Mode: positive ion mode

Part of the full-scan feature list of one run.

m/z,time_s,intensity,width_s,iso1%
619.576,916,2.6e1,8,-
584.494,916,2.3e1,4,-
564.537,917,7.9e1,2,-
576.531,917,6.5e1,5,-
622.606,917,6.0e1,11,-
602.550,917,5.3e1,15,-
518.461,917,3.7e1,5,-
621.605,917,3.5e1,8,-
143.063,917,3.2e1,9,-
468.435,917,3.1e1,3,-
718.681,917,2.1e1,4,-
454.421,917,2.0e1,14,-
682.592,917,1.5e1,5,-
618.583,917,6.1e1,8,-
598.502,917,3.2e1,4,-
678.663,917,3.1e1,4,-
117.957,917,1.9e1,8,-
526.513,918,6.2e1,4,-
670.589,918,2.3e1,4,-
654.592,918,2.1e1,3,-
596.586,918,5.4e1,2,-
521.481,918,3.1e1,11,-
631.588,918,2.5e1,3,-
635.617,918,2.3e1,3,-
599.513,918,1.6e1,3,-
113.012,919,8.0e1,41,-
592.559,919,7.8e1,3,-
606.582,919,6.3e1,12,-
546.481,919,4.8e1,5,-
480.436,919,3.7e1,3,-
651.646,919,2.8e1,5,-
633.602,919,2.8e1,7,-
546.486,919,5.7e1,7,-
615.238,919,3.4e1,2,-
110.014,919,2.8e1,12,-
453.770,919,2.5e1,14,-
625.630,919,2.0e1,6,-
698.637,919,1.8e1,7,-
560.116,920,6.7e1,5,-
581.568,920,4.1e1,8,-
101.007,920,3.5e1,33,-
544.475,920,3.4e1,13,-
605.553,920,3.0e1,3,-
470.458,920,2.7e1,4,-
371.092,920,2.5e1,4,-
559.363,920,2.3e1,4,-
113.513,920,1.5e1,12,-
522.493,920,7.8e1,7,-
620.597,920,6.9e1,12,-
562.106,920,1.9e1,3,-
839.476,920,1.9e1,6,-
548.508,921,8.3e1,15,-
520.473,921,6.6e1,6,-
549.498,921,4.7e1,9,-
610.616,921,4.7e1,3,-
676.652,921,4.5e1,4,-
144.980,921,6.1e1,24,-
165.985,921,3.4e1,9,-
648.616,922,5.5e1,4,-
539.527,922,3.9e1,6,-
499.499,922,2.5e1,4,-
766.443,922,2.2e1,9,-
313.263,922,2.0e1,3,-
560.507,922,7.1e1,8,48
568.559,922,6.5e1,12,-
523.494,922,4.2e1,16,-
110.016,922,2.2e1,10,-
513.498,922,2.0e1,6,-
512.502,923,5.4e1,3,-
650.649,923,5.0e1,6,-
688.648,923,3.6e1,4,-
654.589,923,3.1e1,4,-
504.434,923,3.0e1,5,48
478.426,923,2.4e1,6,-
710.666,923,2.1e1,4,-
576.541,923,7.4e1,5,48
526.519,923,6.1e1,5,-
520.478,923,6.1e1,6,-
549.514,923,3.7e1,4,-
101.502,923,2.8e1,18,-
514.507,923,2.7e1,12,-
602.543,924,7.1e1,6,-
594.579,924,7.1e1,17,-
590.542,924,6.9e1,6,-
636.613,924,5.7e1,4,-
558.487,924,4.6e1,6,-
553.530,924,4.5e1,7,-
243.877,924,4.2e1,8,-
146.978,924,3.0e1,4,-
631.572,924,2.8e1,5,-
533.474,924,2.4e1,6,-
486.467,924,1.8e1,5,-
534.490,924,6.9e1,5,-
574.516,924,6.8e1,10,-
498.485,924,4.8e1,15,-
243.882,924,4.3e1,7,-
765.457,924,3.5e1,6,-
541.545,924,3.4e1,5,-
507.461,924,3.2e1,8,-
629.549,924,1.9e1,4,-
658.620,925,4.7e1,6,-
492.444,925,4.3e1,4,-
645.588,925,3.1e1,6,-
704.692,925,2.6e1,6,-
653.651,925,2.1e1,7,-
510.490,925,8.3e1,18,-
650.635,925,5.7e1,5,-
494.460,925,5.3e1,9,-
616.553,925,5.3e1,4,-
527.518,925,3.3e1,4,-
515.352,925,3.1e1,5,-
500.506,925,2.1e1,8,-
495.450,925,1.9e1,3,-
481.439,925,1.8e1,4,-
522.487,926,8.5e1,7,-
496.470,926,6.4e1,39,-
616.565,926,5.0e1,12,-
565.531,926,4.9e1,7,-
635.616,926,3.9e1,6,-
589.532,926,3.3e1,9,-
597.585,926,3.0e1,5,-
369.279,926,2.8e1,4,-
497.481,926,2.5e1,5,-
117.955,926,2.0e1,3,-
454.424,926,1.9e1,5,-
648.629,926,6.9e1,5,-
636.623,926,6.7e1,13,-
607.580,926,4.7e1,6,-
628.572,926,4.2e1,5,-
518.464,926,3.3e1,5,-
640.562,926,2.2e1,6,-
593.569,927,4.5e1,9,-
714.672,927,2.8e1,9,-
766.458,927,2.2e1,14,-
483.455,927,1.7e1,6,-
650.646,927,5.1e1,3,-
644.586,927,4.9e1,4,-
649.623,927,4.3e1,3,-
138.978,927,3.0e1,3,-
728.684,927,2.3e1,6,-
553.540,928,4.8e1,3,-
555.550,928,3.5e1,11,-
665.662,928,2.2e1,2,-
117.963,928,1.6e1,6,-
634.605,928,6.7e1,7,-
383.269,928,5.0e1,5,-
532.469,928,4.5e1,8,-
528.520,928,3.4e1,3,-
509.467,928,2.9e1,5,-
563.516,929,4.5e1,6,-
561.503,929,4.1e1,6,-
547.479,929,3.3e1,11,-
647.615,929,3.1e1,6,-
542.548,929,2.9e1,8,-
601.528,929,2.7e1,5,-
526.515,930,6.6e1,5,-
676.655,930,4.7e1,7,-
532.476,930,4.5e1,4,-
658.608,930,4.3e1,5,-
603.546,930,3.5e1,6,-
621.592,930,3.3e1,4,-
692.666,930,3.0e1,4,-
495.467,930,2.1e1,5,-
549.506,930,5.2e1,11,-
664.657,930,5.1e1,6,-
614.545,930,4.1e1,6,-
492.441,930,2.7e1,3,-
717.700,930,2.1e1,4,-
338.325,930,1.7e1,3,-
534.481,931,7.9e1,2,-
609.615,931,3.8e1,6,-
103.954,931,2.7e1,23,-
622.612,931,7.3e1,11,-
672.626,931,3.9e1,6,-
484.473,931,3.7e1,8,-
651.655,931,2.8e1,7,-
514.517,931,2.6e1,8,-
511.483,931,2.6e1,7,-
720.701,931,2.0e1,6,-
158.962,931,1.9e1,9,-
596.595,932,6.4e1,14,43
616.568,932,5.4e1,4,-
138.972,932,3.2e1,4,-
515.358,932,2.1e1,4,-
101.963,932,1.5e1,13,-
660.631,932,6.7e1,7,-
334.302,932,5.7e1,4,-
243.878,932,4.1e1,6,-
511.492,932,3.7e1,6,-
656.597,932,3.5e1,3,-
383.255,932,3.0e1,5,-
611.626,932,2.9e1,5,-
490.429,932,2.0e1,6,-
575.518,933,4.7e1,12,-
607.588,933,4.7e1,10,-
523.486,933,3.8e1,4,-
507.453,933,2.0e1,6,-
560.504,933,6.5e1,4,-
644.583,933,5.1e1,3,-
551.528,933,4.9e1,3,-
